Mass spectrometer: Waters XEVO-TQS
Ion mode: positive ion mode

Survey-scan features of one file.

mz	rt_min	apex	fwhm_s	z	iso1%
193.755	0.35	4.1e6	15	-	-
58.449	0.35	3.7e6	15	-	-
278.498	0.35	3.3e6	7	-	-
143.127	0.35	3.2e6	16	-	-
128.022	0.37	5.1e6	41	-	-
300.644	0.37	4.0e6	30	-	-
300.580	0.37	3.6e6	8	-	-
99.924	0.37	3.3e6	11	-	-
190.939	0.37	3.2e6	9	-	-
193.691	0.37	3.2e6	10	-	-
300.516	0.38	3.4e6	10	-	-
160.409	0.38	2.9e6	7	-	-
161.369	0.38	2.8e6	8	-	-
118.229	0.40	3.9e6	7	-	-
198.812	0.40	3.7e6	6	-	-
301.028	0.40	3.4e6	11	-	-
176.474	0.40	2.6e6	7	-	-
123.542	0.42	3.7e6	27	-	-
130.198	0.42	3.6e6	16	-	-
61.201	0.42	3.5e6	9	-	-
101.780	0.42	3.3e6	9	-	-
183.451	0.42	3.2e6	16	-	-
278.754	0.43	4.7e6	10	-	-
142.807	0.43	4.7e6	94	-	-
164.313	0.43	4.2e6	8	-	-
117.525	0.43	3.8e6	7	-	-
129.942	0.43	3.6e6	48	-	-
177.306	0.43	3.0e6	13	-	-
98.260	0.45	4.0e6	18	-	-
95.380	0.45	4.0e6	23	-	-
124.118	0.45	3.8e6	18	-	-
97.492	0.45	3.7e6	19	-	-
127.574	0.45	3.1e6	10	-	-
142.999	0.47	5.0e6	41	-	-
60.881	0.47	4.9e6	10	-	-
150.040	0.47	4.4e6	29	-	-
128.278	0.47	4.2e6	21	-	-
140.887	0.47	3.8e6	12	-	-
60.753	0.47	3.6e6	35	-	-
61.073	0.47	3.0e6	6	-	-
142.487	0.47	2.7e6	7	-	-
176.602	0.48	4.1e6	56	-	-
134.167	0.48	3.7e6	9	-	-
165.337	0.48	3.0e6	13	-	-
117.717	0.50	5.4e6	73	-	-
134.039	0.50	4.8e6	34	-	-
300.836	0.50	4.7e6	30	-	-
130.070	0.50	4.0e6	11	-	-
87.379	0.50	3.5e6	10	-	-
193.948	0.50	3.1e6	20	-	-
85.203	0.50	3.1e6	7	-	-
147.928	0.50	3.0e6	18	-	-
143.639	0.52	3.5e6	13	-	-
55.952	0.52	2.9e6	5	-	-
133.591	0.53	3.7e6	12	-	-
143.191	0.53	3.7e6	23	-	-
116.373	0.53	3.5e6	10	-	-
130.006	0.53	3.5e6	12	-	-
133.527	0.53	3.4e6	13	-	-
198.620	0.53	3.3e6	6	-	-
301.156	0.55	3.5e6	10	-	-
115.477	0.55	2.9e6	12	-	-
150.232	0.57	4.1e6	5	-	-
104.084	0.57	2.9e6	5	-	-
99.988	0.57	2.9e6	8	-	-
127.638	0.58	4.8e6	12	-	-
144.472	0.58	4.8e6	33	-	-
111.317	0.58	4.2e6	47	-	-
60.689	0.58	3.2e6	11	-	-
200.220	0.58	2.8e6	4	-	-
140.567	0.58	2.7e6	8	-	-
200.156	0.60	4.9e6	35	-	-
127.702	0.60	4.4e6	41	-	-
97.556	0.60	3.8e6	27	-	-
121.366	0.60	3.7e6	13	-	-
133.975	0.60	3.5e6	22	-	-
183.515	0.62	4.4e6	71	-	-
199.516	0.62	4.2e6	50	-	-
117.525	0.62	4.0e6	9	-	-
123.926	0.62	3.9e6	28	-	-
128.150	0.62	3.8e6	15	-	-
184.283	0.64	3.2e6	11	-	-
96.340	0.64	2.9e6	8	-	-
278.818	0.65	4.7e6	26	-	-
102.100	0.65	4.1e6	22	-	-
144.216	0.65	4.0e6	7	-	-
127.830	0.65	3.9e6	20	-	-
199.004	0.65	3.9e6	12	-	-
129.686	0.65	3.7e6	35	-	-
141.015	0.65	3.2e6	11	-	-
142.743	0.65	3.1e6	14	-	-
104.148	0.65	2.9e6	8	-	-
60.817	0.67	4.2e6	19	-	-
193.755	0.67	3.7e6	10	-	-
85.075	0.67	3.0e6	6	-	-
96.404	0.67	2.9e6	7	-	-
118.165	0.69	5.3e6	44	-	-
278.626	0.69	3.1e6	9	-	-
193.884	0.70	5.0e6	15	-	-
147.864	0.70	3.3e6	12	-	-
143.447	0.70	2.8e6	12	-	-
163.353	0.72	5.3e6	14	-	-
282.851	0.72	4.3e6	13	-	-
87.379	0.72	4.3e6	32	-	-
141.079	0.72	4.3e6	13	-	-
133.911	0.72	4.2e6	7	-	-
300.516	0.72	3.4e6	6	-	-
300.708	0.72	3.4e6	19	-	-
130.070	0.72	3.2e6	7	-	-
84.883	0.72	2.9e6	12	-	-
116.117	0.74	3.6e6	13	-	-
60.689	0.74	3.3e6	7	-	-
300.644	0.75	3.1e6	5	-	-
143.832	0.75	3.0e6	7	-	-
56.144	0.75	2.9e6	7	-	-
183.451	0.79	3.6e6	8	-	-
149.912	0.80	4.6e6	21	-	-
140.951	0.80	4.1e6	13	-	-
147.672	0.80	3.1e6	9	-	-
161.305	0.80	3.0e6	8	-	-
61.137	0.80	2.9e6	9	-	-
282.915	0.82	4.1e6	13	-	-
279.074	0.82	3.8e6	37	-	-
199.580	0.82	3.7e6	40	-	-
300.772	0.82	3.6e6	21	-	-
190.747	0.82	3.0e6	7	-	-
142.935	0.84	5.0e6	74	-	-
140.887	0.84	4.3e6	15	-	-
84.819	0.84	4.1e6	22	-	-
58.449	0.84	4.1e6	9	-	-
300.900	0.84	3.5e6	9	-	-
143.703	0.84	3.5e6	17	-	-
130.006	0.84	3.4e6	6	-	-
129.814	0.84	3.4e6	7	-	-
193.820	0.84	3.3e6	15	-	-
104.020	0.84	2.9e6	8	-	-
181.275	0.85	3.9e6	26	-	-
85.075	0.85	3.7e6	25	-	-
118.229	0.87	4.3e6	28	-	-
98.324	0.87	4.0e6	25	-	-
115.989	0.89	5.3e6	43	-	-
127.894	0.89	5.0e6	114	-	-
116.053	0.89	3.8e6	14	-	-
279.138	0.89	3.8e6	9	-	-
123.542	0.89	3.5e6	15	-	-
147.736	0.89	2.8e6	6	-	-
143.063	0.90	5.0e6	80	-	-
133.591	0.90	4.3e6	13	-	-
144.024	0.90	3.7e6	7	-	-
102.036	0.90	3.7e6	6	-	-
282.979	0.90	3.7e6	8	-	-
199.004	0.90	3.5e6	15	-	-
162.329	0.90	3.4e6	11	-	-
129.622	0.90	3.2e6	10	-	-
198.748	0.90	3.0e6	14	-	-
97.684	0.92	5.5e6	52	-	-
183.643	0.92	5.3e6	62	-	-
157.017	0.92	4.6e6	9	-	-
85.011	0.92	4.2e6	10	-	-
134.039	0.92	3.7e6	7	-	-
101.844	0.92	3.7e6	27	-	-
130.134	0.92	3.7e6	20	-	-
194.204	0.92	3.4e6	10	-	-
193.307	0.92	3.4e6	17	-	-
149.720	0.92	3.3e6	20	-	-
124.118	0.94	4.5e6	31	-	-
142.551	0.94	3.8e6	19	-	-
117.461	0.94	3.7e6	29	-	-
61.073	0.94	3.6e6	12	-	-
150.104	0.94	3.0e6	12	-	-
300.452	0.97	4.2e6	13	-	-
300.644	0.97	4.1e6	20	-	-
278.498	0.97	3.5e6	10	-	-
183.451	0.97	3.4e6	10	-	-
99.732	0.97	3.1e6	10	-	-
102.164	0.97	3.1e6	9	-	-
142.231	0.99	4.6e6	16	-	-
144.088	0.99	4.5e6	23	-	-
149.784	0.99	3.9e6	15	-	-
123.670	0.99	3.3e6	12	-	-
118.806	0.99	3.3e6	9	-	-
100.052	0.99	3.1e6	9	-	-
149.848	1.00	4.1e6	30	-	-
198.940	1.00	3.9e6	12	-	-
301.028	1.00	3.4e6	9	-	-
300.580	1.00	3.3e6	15	-	-
97.556	1.00	2.8e6	6	-	-
194.012	1.02	3.9e6	32	-	-
74.322	1.02	3.4e6	4	-	-
193.755	1.02	3.1e6	11	-	-
58.449	1.02	3.0e6	8	-	-
157.081	1.02	3.0e6	7	-	-
143.768	1.04	3.7e6	35	-	-
200.156	1.05	4.5e6	27	-	-
177.242	1.05	4.1e6	31	-	-
199.452	1.05	3.7e6	9	-	-
97.620	1.05	3.2e6	7	-	-
60.625	1.05	3.1e6	26	-	-
123.734	1.07	4.8e6	19	-	-
199.644	1.07	4.2e6	34	-	-
60.881	1.07	3.8e6	37	-	-
194.140	1.07	3.2e6	12	-	-
142.295	1.07	2.9e6	7	-	-
128.022	1.09	4.9e6	18	-	-
142.679	1.09	4.4e6	65	-	-
123.542	1.09	4.2e6	12	-	-
98.324	1.09	4.0e6	16	-	-
142.487	1.09	3.3e6	18	-	-
191.323	1.10	4.7e6	34	-	-
134.167	1.10	3.8e6	7	-	-
84.755	1.10	3.6e6	10	-	-
160.473	1.12	4.8e6	75	-	-
74.258	1.14	3.8e6	28	-	-
176.538	1.15	4.1e6	36	-	-
159.257	1.15	3.6e6	9	-	-
61.137	1.15	3.6e6	8	-	-
176.474	1.15	3.6e6	5	-	-
129.814	1.15	3.4e6	8	-	-
143.255	1.15	3.2e6	12	-	-
198.876	1.15	3.1e6	13	-	-
97.684	1.17	4.1e6	12	-	-
143.960	1.17	3.5e6	13	-	-
87.763	1.19	3.2e6	7	-	-
190.747	1.19	3.1e6	11	-	-
177.178	1.20	4.7e6	51	-	-
193.948	1.20	4.3e6	35	-	-
147.608	1.20	3.0e6	6	-	-
191.003	1.22	4.8e6	22	-	-
193.691	1.22	3.4e6	12	-	-
148.056	1.24	4.7e6	9	-	-
145.240	1.24	4.5e6	70	-	-
115.797	1.24	4.2e6	70	-	-
142.615	1.24	4.1e6	56	-	-
116.117	1.24	4.0e6	26	-	-
191.131	1.24	3.7e6	18	-	-
199.132	1.24	3.3e6	14	-	-
117.589	1.25	4.4e6	71	-	-
127.830	1.25	3.9e6	23	-	-
103.828	1.25	2.6e6	7	-	-
142.743	1.27	4.9e6	24	-	-
184.219	1.27	4.0e6	48	-	-
140.567	1.27	4.0e6	4	-	-
115.605	1.27	3.8e6	7	-	-
147.736	1.27	3.4e6	10	-	-
199.900	1.29	4.9e6	19	-	-
127.958	1.29	4.3e6	19	-	-
117.525	1.29	4.2e6	7	-	-
194.076	1.29	3.6e6	9	-	-
278.818	1.29	3.5e6	13	-	-
300.836	1.30	6.9e6	17	-	-
123.926	1.30	4.6e6	41	-	-
87.891	1.30	3.6e6	12	-	-
300.516	1.32	6.1e6	13	-	-
130.070	1.32	5.8e6	15	-	-
130.006	1.32	5.6e6	20	-	-
129.942	1.32	5.4e6	21	-	-
300.900	1.32	5.3e6	31	-	-
282.787	1.32	4.7e6	13	-	-
301.092	1.32	4.7e6	31	-	-
300.580	1.32	4.3e6	9	-	-
61.073	1.32	4.0e6	14	-	-
99.860	1.32	3.6e6	10	-	-
97.620	1.32	3.5e6	19	-	-
129.878	1.34	6.4e6	11	-	-
129.686	1.34	6.4e6	7	-	-
129.750	1.34	5.6e6	9	-	-
129.814	1.34	5.4e6	8	-	-
129.622	1.34	5.2e6	9	-	-
133.911	1.34	4.9e6	25	-	-
134.103	1.34	4.8e6	16	-	-
129.558	1.34	4.8e6	7	-	-
143.127	1.34	4.6e6	58	-	-
194.012	1.34	4.6e6	7	-	-
193.884	1.34	4.2e6	32	-	-
193.755	1.34	4.0e6	14	-	-
140.823	1.34	3.4e6	9	-	-
300.772	1.35	6.6e6	16	-	-
130.134	1.35	5.9e6	17	-	-
163.353	1.35	5.6e6	33	-	-
111.317	1.35	4.5e6	16	-	-
115.989	1.35	4.4e6	9	-	-
147.800	1.35	4.2e6	12	-	-
282.723	1.35	4.1e6	8	-	-
142.231	1.35	3.8e6	14	-	-
449.840	1.37	1.2e7	6	-	-
449.712	1.37	1.2e7	6	-	-
429.166	1.37	1.2e7	6	-	-
120.470	1.37	1.2e7	28	-	-
449.968	1.37	1.2e7	6	-	-
121.238	1.37	1.1e7	15	-	-
449.520	1.37	1.1e7	5	-	-
449.456	1.37	1.1e7	6	-	-
450.032	1.37	9.7e6	4	-	-
96.532	1.37	8.5e6	10	-	-
97.172	1.37	8.4e6	14	-	-
450.096	1.37	8.2e6	5	-	-
121.302	1.37	6.5e6	45	-	-
121.366	1.37	5.9e6	24	-	-
96.340	1.37	5.8e6	5	-	-
122.390	1.37	5.3e6	18	-	-
101.972	1.37	5.2e6	38	-	-
96.404	1.37	5.1e6	32	-	-
133.719	1.37	4.8e6	20	-	-
133.975	1.37	4.7e6	34	-	-
97.748	1.37	4.7e6	33	-	-
150.232	1.37	4.3e6	8	-	-
133.527	1.37	4.3e6	12	-	-
162.329	1.37	4.3e6	6	-	-
134.167	1.37	4.3e6	12	-	-
282.979	1.37	4.1e6	21	-	-
104.020	1.37	4.0e6	24	-	-
133.655	1.37	3.9e6	19	-	-
150.104	1.37	3.8e6	6	-	-
96.212	1.39	1.3e7	10	-	-
96.276	1.39	9.7e6	12	-	-
429.230	1.39	9.7e6	5	-	-
449.392	1.39	9.6e6	13	-	-
429.294	1.39	8.8e6	6	-	-
96.724	1.39	8.3e6	32	-	-
96.596	1.39	8.2e6	49	-	-
429.358	1.39	7.5e6	4	-	-
300.708	1.39	6.7e6	70	-	-
300.964	1.39	6.0e6	15	-	-
96.468	1.39	5.9e6	133	-	-
110.485	1.39	5.3e6	149	-	-
101.908	1.39	5.0e6	31	-	-
429.422	1.39	4.6e6	4	-	-
117.653	1.39	4.6e6	110	-	-
115.925	1.39	4.6e6	12	-	-
102.164	1.39	4.5e6	21	-	-
161.497	1.39	4.4e6	48	-	-
149.720	1.39	4.4e6	23	-	-
301.028	1.39	4.3e6	17	-	-
128.150	1.39	4.2e6	38	-	-
102.100	1.39	4.1e6	11	-	-
102.036	1.39	4.0e6	17	-	-
97.556	1.39	3.7e6	19	-	-
99.988	1.39	3.6e6	13	-	-
139.223	1.40	1.2e7	15	-	-
95.380	1.40	7.6e6	27	-	-
135.895	1.40	5.3e6	7	-	-
136.087	1.40	5.2e6	13	-	-
134.039	1.40	5.1e6	32	-	-
135.959	1.40	4.8e6	16	-	-
282.915	1.40	4.8e6	10	-	-
161.561	1.40	4.7e6	79	-	-
136.023	1.40	4.7e6	7	-	-
135.575	1.40	4.7e6	5	-	-
133.591	1.40	4.5e6	26	-	-
133.847	1.40	4.5e6	79	-	-
61.137	1.40	4.2e6	7	-	-
190.747	1.40	4.2e6	9	-	-
135.703	1.40	4.1e6	17	-	-
193.820	1.40	4.0e6	22	-	-
149.144	1.42	1.2e7	10	-	-
138.455	1.42	1.2e7	32	-	-
95.444	1.42	1.2e7	11	-	-
148.440	1.42	1.1e7	16	-	-
348.392	1.42	1.1e7	4	-	-
149.208	1.42	1.0e7	8	-	-
348.456	1.42	9.7e6	4	-	-
148.376	1.42	9.5e6	15	-	-
149.272	1.42	5.9e6	34	-	-
149.912	1.42	5.1e6	4	-	-
149.336	1.42	4.6e6	4	-	-
58.449	1.42	4.2e6	21	-	-
128.214	1.44	4.3e6	31	-	-
123.734	1.44	3.5e6	8	-	-
142.999	1.45	5.6e6	6	-	-
142.935	1.45	4.9e6	5	-	-
149.784	1.45	4.7e6	22	-	-
123.990	1.45	4.3e6	6	-	-
61.009	1.45	3.5e6	32	-	-
449.328	1.47	8.2e6	12	-	-
142.871	1.47	4.0e6	6	-	-
449.904	1.49	1.2e7	7	-	-
449.648	1.49	1.2e7	8	-	-
449.584	1.49	1.1e7	15	-	-
450.224	1.49	4.5e6	4	-	-
116.053	1.49	3.9e6	25	-	-
200.092	1.49	3.6e6	4	-	-
450.160	1.50	8.5e6	11	-	-
144.600	1.50	4.8e6	41	-	-
199.772	1.50	4.6e6	5	-	-
133.847	1.54	4.5e6	16	-	-
104.084	1.54	4.5e6	14	-	-
176.474	1.54	4.3e6	11	-	-
143.960	1.54	3.6e6	9	-	-
74.194	1.55	6.3e6	213	-	-
301.156	1.55	6.0e6	14	-	-
300.964	1.55	5.9e6	104	-	-
300.452	1.55	5.0e6	5	-	-
300.644	1.55	4.9e6	42	-	-
176.602	1.55	4.8e6	72	-	-
283.107	1.55	4.5e6	10	-	-
134.167	1.55	4.1e6	15	-	-
348.520	1.57	1.0e7	5	-	-
348.904	1.57	8.0e6	4	-	-
163.353	1.57	6.6e6	77	-	-
158.553	1.57	6.6e6	174	-	-
